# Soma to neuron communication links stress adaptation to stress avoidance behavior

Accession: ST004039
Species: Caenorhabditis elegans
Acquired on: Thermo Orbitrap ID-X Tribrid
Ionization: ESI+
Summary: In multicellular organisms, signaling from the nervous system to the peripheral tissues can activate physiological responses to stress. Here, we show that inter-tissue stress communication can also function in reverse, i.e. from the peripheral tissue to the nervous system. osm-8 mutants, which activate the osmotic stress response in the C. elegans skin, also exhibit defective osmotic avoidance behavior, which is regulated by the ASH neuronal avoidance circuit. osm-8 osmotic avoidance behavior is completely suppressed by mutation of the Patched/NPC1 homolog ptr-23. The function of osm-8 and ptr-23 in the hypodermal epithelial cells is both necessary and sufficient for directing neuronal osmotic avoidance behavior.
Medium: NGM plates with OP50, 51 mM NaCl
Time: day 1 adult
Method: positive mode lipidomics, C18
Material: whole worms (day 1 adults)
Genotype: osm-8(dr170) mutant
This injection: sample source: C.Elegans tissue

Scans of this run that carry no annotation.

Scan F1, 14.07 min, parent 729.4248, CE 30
427.2513,100
303.1787,7
428.2520,5
158.4863,5
200.4436,4

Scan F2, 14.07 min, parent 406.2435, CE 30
290.1517,100
83.0853,97
93.8887,96
339.4115,94

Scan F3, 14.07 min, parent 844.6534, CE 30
184.0733,100
185.0771,17
788.6109,8
146.9815,6
465.0085,6
663.5327,6
799.3095,5
789.6341,5
293.2524,4

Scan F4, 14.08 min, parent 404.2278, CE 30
88.1117,100
200.4861,50
206.8151,46
59.4297,45
116.7576,40
163.0970,39
120.6126,38

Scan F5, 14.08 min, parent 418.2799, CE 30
88.1118,100
59.0604,55
146.2348,52
138.4690,50
100.3022,48
63.5954,47

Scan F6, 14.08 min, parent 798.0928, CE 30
184.0731,100
146.9817,33
614.5252,11
86.0965,10
625.5220,8
738.5195,7
749.5059,6
603.5393,5
629.5507,5
592.5343,4

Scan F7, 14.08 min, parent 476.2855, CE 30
200.7301,100
240.7285,96

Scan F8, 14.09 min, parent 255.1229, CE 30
97.0656,100
105.0737,83

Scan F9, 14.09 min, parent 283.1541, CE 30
73.7444,100
65.6438,96
177.7113,92
158.1416,91

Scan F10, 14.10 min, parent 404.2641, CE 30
88.1117,100
276.8571,68
131.8469,59
56.0549,57

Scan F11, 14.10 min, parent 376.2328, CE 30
88.1119,100
97.0645,81
70.0248,77
99.0442,77
143.9754,65

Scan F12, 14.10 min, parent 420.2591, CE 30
263.9204,100
63.4181,96
129.3445,95
222.4713,94
170.9740,91
147.0986,86

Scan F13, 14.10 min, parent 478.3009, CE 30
88.1119,100
54.4022,14
96.2246,12
152.1074,12
52.7077,12
343.4846,12
123.0801,11

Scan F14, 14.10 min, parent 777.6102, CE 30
184.0731,100
185.0770,10
186.0776,6
86.0962,3
363.1956,1
175.8045,1
151.0463,1

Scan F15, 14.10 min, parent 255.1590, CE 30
175.6112,100
111.3581,99
83.6677,90
52.0421,85
54.0966,82
57.1772,78

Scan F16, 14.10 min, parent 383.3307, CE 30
383.3303,100
227.3136,24
171.6493,21
319.4678,20
60.7591,20
55.1147,20
348.5288,20
316.9463,19
67.4012,18

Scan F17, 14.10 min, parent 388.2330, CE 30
88.1120,100
53.9388,24
358.6718,22
262.2215,22
111.1006,21

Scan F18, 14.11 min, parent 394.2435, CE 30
179.8267,100
355.4667,99
192.3880,92
64.8560,89

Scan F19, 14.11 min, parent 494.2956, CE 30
332.9585,100
170.4927,87
127.8644,86

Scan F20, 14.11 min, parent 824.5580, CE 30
184.0731,100
162.9563,5
765.4760,3
125.0001,2
476.0922,1
544.8749,1
185.0773,1
174.8847,1
99.9430,1

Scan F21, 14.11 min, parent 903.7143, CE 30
184.0731,100
518.3616,15
490.3314,12
301.0128,9
139.9424,9
300.0140,8
189.9247,7
231.1474,7

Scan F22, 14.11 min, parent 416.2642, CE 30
88.1118,100
187.8443,72
155.0132,65
92.8963,61
333.2131,60
70.9598,53

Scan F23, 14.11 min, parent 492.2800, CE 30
102.1277,100
106.7859,40
265.0621,39

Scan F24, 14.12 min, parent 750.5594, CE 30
88.1119,100
89.1149,2

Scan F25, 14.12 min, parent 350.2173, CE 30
71.0388,100
108.2994,100
205.5437,90

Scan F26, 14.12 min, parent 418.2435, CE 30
88.1123,100
56.3074,47
52.5844,47
67.1344,43

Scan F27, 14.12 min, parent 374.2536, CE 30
88.1116,100
93.7004,46
71.8543,43
84.2313,43

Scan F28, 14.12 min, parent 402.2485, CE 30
88.1121,100
102.1279,68
228.1747,48
168.0992,46
91.9122,41

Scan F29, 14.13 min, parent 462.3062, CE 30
88.1125,100
157.2907,81
328.4898,81
54.0997,76
71.0752,72
215.0480,72
51.1564,71
61.2312,66
86.4820,64
135.3479,63

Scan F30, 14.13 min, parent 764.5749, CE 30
102.1276,100
103.1307,1

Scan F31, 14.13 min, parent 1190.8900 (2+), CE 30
184.0737,100
808.5936,47
802.3077,28

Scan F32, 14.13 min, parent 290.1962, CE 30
169.0865,100
127.0747,63
265.9003,37
87.9614,36
89.0801,35
146.0022,33

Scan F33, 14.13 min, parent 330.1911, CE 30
88.1120,100
195.9554,96
163.8057,76
65.0060,73
61.0328,67

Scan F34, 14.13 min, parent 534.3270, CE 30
72.8154,100
204.7867,93
119.8523,87
118.6407,87
94.4301,86
156.7463,86
167.7889,85
125.2517,83
62.2328,75

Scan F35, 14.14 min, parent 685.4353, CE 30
685.4352,100
76.1597,6

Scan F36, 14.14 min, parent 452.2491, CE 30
89.0592,100
133.0857,98
239.1500,83
102.9909,59
355.3751,55
280.8968,51

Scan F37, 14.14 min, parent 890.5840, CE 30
146.9816,100
625.5167,96
808.5814,62
749.5173,53
736.0256,50
112.0287,44
133.9131,44

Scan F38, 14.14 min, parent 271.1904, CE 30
133.7766,100
59.5715,91

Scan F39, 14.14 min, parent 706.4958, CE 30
495.2658,100
551.3285,94
607.3916,73
663.4539,28
439.2044,16
552.3306,12
496.2690,9
565.5192,8
608.3939,8
664.4649,5

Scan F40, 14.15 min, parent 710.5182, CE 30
496.2692,100
553.3348,99
609.3976,98
552.3316,91
497.2727,86
608.3938,56
665.4603,56
495.2653,37
440.2049,18
551.3284,17

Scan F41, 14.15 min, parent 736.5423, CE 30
551.3292,100
495.2682,94
607.3942,45
374.4315,34

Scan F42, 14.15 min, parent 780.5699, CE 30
118.1224,100
192.0032,4
86.0963,3
184.0736,2
101.1199,1
120.9660,1
780.5659,1

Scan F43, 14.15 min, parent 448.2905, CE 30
88.1122,100
187.7497,35
326.9075,35
79.7163,35
181.7669,34
177.2499,32
84.2360,31

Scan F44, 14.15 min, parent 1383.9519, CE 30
663.4576,100
488.8972,50
456.8926,47
444.2572,46
387.6607,45
245.1967,43

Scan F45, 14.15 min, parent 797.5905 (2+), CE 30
184.0734,100
738.5372,91
614.5410,88
285.0393,12
354.4245,12

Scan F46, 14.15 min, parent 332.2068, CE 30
135.1474,100
93.8939,88
59.8816,75

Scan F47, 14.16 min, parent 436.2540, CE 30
149.0235,100
51.5048,40
235.3760,38
173.9952,37
72.6329,37
80.2929,37
54.2181,36

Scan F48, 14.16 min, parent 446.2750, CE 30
88.1114,100
350.0179,98
146.3212,94
73.4537,92
149.3519,82
144.1954,81
213.6130,81

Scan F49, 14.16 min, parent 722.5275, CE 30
495.2662,100
551.3275,99
607.3922,84
663.4517,33
439.2052,13
552.3356,11
608.3924,10
496.2707,5
141.8819,5
79.9545,5

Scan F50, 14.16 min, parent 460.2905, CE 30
159.0653,100
383.3174,66
88.1119,41
94.6464,30
83.4252,28
141.7796,28

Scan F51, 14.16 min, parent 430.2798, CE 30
249.4747,100
55.7170,100
69.8921,99
324.0811,95

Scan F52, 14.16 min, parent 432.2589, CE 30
119.0861,100
77.7190,90
169.3472,82
198.7525,79
51.8454,78
52.8459,74
178.1258,71

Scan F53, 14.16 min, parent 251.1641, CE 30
140.8952,100
65.9670,97
52.0258,92
116.0359,82

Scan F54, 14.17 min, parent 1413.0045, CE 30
249.5483,100
189.5597,94
669.8940,92

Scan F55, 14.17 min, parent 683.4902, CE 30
554.3380,100
497.2733,96
553.3344,95
610.3994,88
498.2773,70
609.3979,55
666.4611,51
496.2698,50
552.3356,25
441.2096,18

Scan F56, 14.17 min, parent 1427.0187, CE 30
790.1904,100
1021.9954,96
678.1927,94
967.7329,92

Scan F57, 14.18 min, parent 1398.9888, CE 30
494.9967,100
501.9610,95

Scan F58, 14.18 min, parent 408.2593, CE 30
126.4504,100
156.5246,99
319.6967,91
116.3238,89
60.6323,87
50.4411,85
183.1579,83
61.9273,76
269.6662,76

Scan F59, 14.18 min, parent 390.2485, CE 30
149.0231,100
167.0333,14
71.0858,12
57.0700,10

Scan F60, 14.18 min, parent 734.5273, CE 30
605.5515,100
226.0401,52
264.5822,47
169.7121,44
94.5288,43
108.6479,42
130.4710,41

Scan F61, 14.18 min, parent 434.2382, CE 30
384.4181,100
125.1359,99
65.0128,91
392.2086,87

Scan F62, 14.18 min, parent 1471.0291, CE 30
819.1604,100
264.0543,94
808.6095,94
298.0570,90
894.1398,89
625.5210,87
228.9112,83
534.5336,82

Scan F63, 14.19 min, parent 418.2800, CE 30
130.0314,100
278.4654,97
141.1328,94
76.1706,93
85.7752,87

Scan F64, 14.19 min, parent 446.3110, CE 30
71.5555,100
220.3528,76
57.6346,73

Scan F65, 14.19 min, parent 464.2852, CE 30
162.1365,100
410.2653,96
249.9162,93
205.0810,85

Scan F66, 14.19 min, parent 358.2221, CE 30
77.6680,100
53.2495,87
59.6533,79
56.4857,78

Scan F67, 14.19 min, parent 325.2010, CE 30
220.4506,100
166.5255,99
70.6945,98
182.5136,83

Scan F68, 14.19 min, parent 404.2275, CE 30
70.9911,100
170.7802,95
239.9275,89
241.3448,88
257.2920,85

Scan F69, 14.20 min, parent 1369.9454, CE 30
607.3911,100
551.3287,87
663.4537,82
495.2655,60
608.3909,9
552.3320,7
664.4571,7
439.2063,6
496.2692,5
495.3572,3

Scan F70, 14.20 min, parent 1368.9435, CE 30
607.3906,100
551.3277,100
663.4534,69
495.2661,65
565.5215,12
552.3369,8
439.2023,8
883.4000,7
760.0580,6

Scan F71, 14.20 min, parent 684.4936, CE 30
498.2722,100
554.3378,93
611.4053,91
610.4026,75
499.2787,71
555.3384,70
497.2718,65
363.2879,50
667.4680,44
189.0446,39

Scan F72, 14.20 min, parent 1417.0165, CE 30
612.5460,100
613.5499,59
611.5369,48
1365.1466,20
525.4512,18

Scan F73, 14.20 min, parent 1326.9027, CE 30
495.2657,100
551.3285,87
607.3909,60
552.3317,53
496.2693,47
608.3943,43
439.2032,21
663.4536,21
664.4577,20
440.2071,7

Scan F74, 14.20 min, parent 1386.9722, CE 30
607.3934,100
551.3336,65
608.3984,59
552.3290,58
930.6850,50
1214.7981,48
1058.0376,47
694.4847,46
152.8472,44
495.2694,42

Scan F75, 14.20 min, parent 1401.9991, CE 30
343.9341,100
367.8535,95
444.6124,94
665.2747,91

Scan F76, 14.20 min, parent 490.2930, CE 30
72.0442,100
274.0475,23
179.8367,22
68.7526,21
195.7090,21
61.0949,21
55.1713,20
161.4761,18

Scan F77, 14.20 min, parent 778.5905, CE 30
184.0731,100
116.1432,75
185.0764,27
186.0774,11
116.1074,4
86.0965,4
184.0519,4
339.2887,3
117.1475,2
567.3320,2

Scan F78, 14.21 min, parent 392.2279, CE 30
149.0231,100
150.0266,36
71.0857,11
83.9665,7
161.0511,7
67.9635,6
213.9728,6

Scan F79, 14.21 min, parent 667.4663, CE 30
498.2751,100
499.2777,64
554.3370,57
555.3404,53
497.2725,49
611.4036,28
442.2120,23
553.3358,19
441.2089,17
610.4008,14

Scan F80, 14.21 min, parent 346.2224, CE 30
52.7160,100
93.1172,90
185.7658,86
270.5821,86

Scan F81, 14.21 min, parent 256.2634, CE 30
256.2624,100
57.5648,15
67.5903,14
51.5975,13
67.0842,13

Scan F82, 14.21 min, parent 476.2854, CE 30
474.6598,100
69.9546,75
297.7486,73
268.9818,71

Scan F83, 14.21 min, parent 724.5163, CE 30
496.2700,100
553.3334,97
552.3304,95
609.3987,89
608.3964,62
497.2744,55
312.7632,44
283.2133,42
109.0534,40
201.1108,36

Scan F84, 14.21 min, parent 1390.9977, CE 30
335.2592,100
587.5453,62
520.0875,60
610.4539,56

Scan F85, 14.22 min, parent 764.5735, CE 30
102.1277,100
103.1310,1

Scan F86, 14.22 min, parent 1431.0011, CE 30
627.5328,100
628.5396,93
341.3057,57
342.3095,17
203.1794,13
330.2798,8
541.9330,6
150.8881,5

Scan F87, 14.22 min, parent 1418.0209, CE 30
613.5511,100
612.5430,64
611.5410,55
149.9839,41
154.9164,33

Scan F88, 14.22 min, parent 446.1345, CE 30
279.6714,100
199.5690,90
158.1887,89
104.2106,82
88.8214,81
220.3135,74
57.8343,71
85.6036,71

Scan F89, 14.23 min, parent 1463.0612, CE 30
184.0732,100
220.2780,15

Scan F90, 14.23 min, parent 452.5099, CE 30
133.0866,100
120.2261,60
154.8977,59
72.5539,58
200.4411,56

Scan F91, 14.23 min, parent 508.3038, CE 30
339.2884,100
72.0446,54
145.1779,40
73.9282,40
72.9025,38
92.0046,34

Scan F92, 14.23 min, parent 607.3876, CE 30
495.2652,100
439.2029,39
551.3280,28
383.1405,10
496.2690,5
607.3906,4
440.2063,2
552.3305,1
327.0775,1

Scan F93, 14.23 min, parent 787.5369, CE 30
184.0732,100
185.0766,9
86.0962,3
124.9996,2
124.0869,1

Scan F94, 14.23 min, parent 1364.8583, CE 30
701.4113,100
702.4088,86
412.6310,14
711.1639,12

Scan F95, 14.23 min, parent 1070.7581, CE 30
148.5492,100
551.3229,99
120.2293,82
526.5240,75
144.3183,71

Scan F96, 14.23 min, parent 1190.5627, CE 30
186.4017,100
223.4313,90
219.0207,87

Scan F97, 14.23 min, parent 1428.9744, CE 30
685.4338,100
808.5555,100

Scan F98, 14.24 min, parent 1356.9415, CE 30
607.3939,100
663.4573,90
551.3289,71
495.2667,50
192.9290,26
543.6068,23
741.0816,21

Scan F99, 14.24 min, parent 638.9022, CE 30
182.3256,100
310.5505,92
85.0428,91
228.2101,90
92.4980,89

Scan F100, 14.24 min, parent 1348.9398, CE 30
686.4387,100
685.4353,99
687.4413,7

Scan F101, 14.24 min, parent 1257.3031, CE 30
378.3114,100
940.7953,96
573.5636,95

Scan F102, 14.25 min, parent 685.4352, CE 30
685.4354,100
685.1222,1
685.6760,1
685.7426,1

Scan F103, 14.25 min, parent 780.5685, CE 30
118.1224,100
86.0962,2
116.1431,2
119.1260,1
101.1193,1

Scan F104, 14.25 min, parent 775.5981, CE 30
184.0734,100
86.0963,3
185.0765,2
104.1067,1
124.9996,1

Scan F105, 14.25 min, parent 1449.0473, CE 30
184.0730,100
399.3122,18
832.1621,16

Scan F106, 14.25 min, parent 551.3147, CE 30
495.2655,100
439.2032,68
383.1407,28
496.2691,7
327.0780,6
440.2065,5
384.1452,1

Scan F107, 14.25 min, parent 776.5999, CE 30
184.0734,100
185.0766,11
86.0963,3
124.9996,2
104.1068,1

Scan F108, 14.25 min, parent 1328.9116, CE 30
496.2691,100
552.3314,86
495.2653,82
608.3949,62
497.2724,54
553.3348,54
551.3284,52
609.3977,38
607.3929,29
664.4554,20

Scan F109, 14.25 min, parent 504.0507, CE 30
260.5333,100
91.9290,88
259.5280,88
111.6653,80
119.9601,79
131.7031,78
115.4752,76
217.6373,76
373.8665,76
168.3295,74

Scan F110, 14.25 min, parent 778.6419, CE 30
184.0732,100
116.1432,45
185.0766,34
186.0773,19
125.0001,4
86.0965,3
116.1071,3
663.3080,2
339.2901,2
187.0804,2

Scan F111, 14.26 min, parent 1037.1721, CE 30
938.1262,100
925.7753,87
214.7239,85
538.4716,83
140.2288,80
465.5951,80

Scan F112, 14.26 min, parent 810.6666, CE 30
184.0732,100
594.5612,13
186.0788,12
185.0763,11
152.9651,10
424.4349,9
249.0532,8
272.2627,8
134.1579,8

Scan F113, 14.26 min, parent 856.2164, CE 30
123.1170,100
260.1995,98
202.1059,89
433.4503,84
259.8769,83
303.3766,77
110.9670,72

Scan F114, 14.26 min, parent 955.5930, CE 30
122.7051,100
179.2780,89

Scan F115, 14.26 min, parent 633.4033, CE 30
67.0579,100
316.1098,96
170.4925,85

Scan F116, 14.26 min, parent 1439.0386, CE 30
184.0733,100
623.5421,15
1064.7682,13

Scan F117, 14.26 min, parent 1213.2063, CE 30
157.5240,100
166.2950,92
359.5564,90
182.4607,88

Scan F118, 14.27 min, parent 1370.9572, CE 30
607.3910,100
663.4535,89
551.3284,85
495.2656,58
608.3939,10
664.4574,10
552.3309,8
439.2029,6
496.2688,4
708.5201,2
